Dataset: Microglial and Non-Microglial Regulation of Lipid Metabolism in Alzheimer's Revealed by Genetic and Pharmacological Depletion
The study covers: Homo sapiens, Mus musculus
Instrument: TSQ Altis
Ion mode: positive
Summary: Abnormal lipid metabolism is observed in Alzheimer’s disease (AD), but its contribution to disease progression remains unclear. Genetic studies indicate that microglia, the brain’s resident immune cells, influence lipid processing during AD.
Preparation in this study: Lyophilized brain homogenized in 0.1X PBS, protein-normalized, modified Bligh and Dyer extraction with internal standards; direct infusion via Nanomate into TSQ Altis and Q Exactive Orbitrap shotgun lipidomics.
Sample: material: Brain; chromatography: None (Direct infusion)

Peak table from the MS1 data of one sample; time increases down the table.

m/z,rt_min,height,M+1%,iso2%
968.3,5.85,2.1e5,62,-
995.1,5.85,1.7e5,-,-
648.9,5.86,2.5e5,-,-
622.4,5.86,2.4e5,-,-
992.6,5.86,2.0e5,-,-
716.9,5.86,1.8e5,-,-
697.9,5.87,2.3e5,-,-
957.7,5.87,2.3e5,-,-
911.3,5.87,2.3e5,-,-
604.2,5.87,2.0e5,-,-
606.7,5.89,2.3e5,-,-
673.4,5.89,2.2e5,-,-
985.4,5.89,1.8e5,-,-
964.5,5.90,2.6e5,-,-
626.7,5.90,2.5e5,-,-
633.4,5.90,2.3e5,-,-
716.2,5.90,2.0e5,-,-
999.0,5.90,1.8e5,-,-
997.9,5.90,1.3e5,-,-
878.1,5.91,2.4e5,-,-
933.8,5.91,2.3e5,-,-
664.5,5.91,1.9e5,-,-
892.9,5.93,2.6e5,-,-
660.9,5.93,2.5e5,-,-
894.4,5.93,2.5e5,-,-
890.0,5.93,2.4e5,-,-
639.8,5.93,2.2e5,-,-
914.0,5.94,2.0e5,-,-
960.9,5.94,2.0e5,-,-
965.0,5.94,1.9e5,95,-
698.9,5.95,2.7e5,-,-
654.7,5.95,2.7e5,-,-
658.6,5.95,2.4e5,-,-
630.3,5.95,2.3e5,-,-
933.1,5.95,2.3e5,-,-
859.1,5.95,1.9e5,-,-
994.1,5.95,1.9e5,-,-
981.0,5.95,1.5e5,-,-
980.1,5.95,1.4e5,-,-
851.7,5.97,2.7e5,-,-
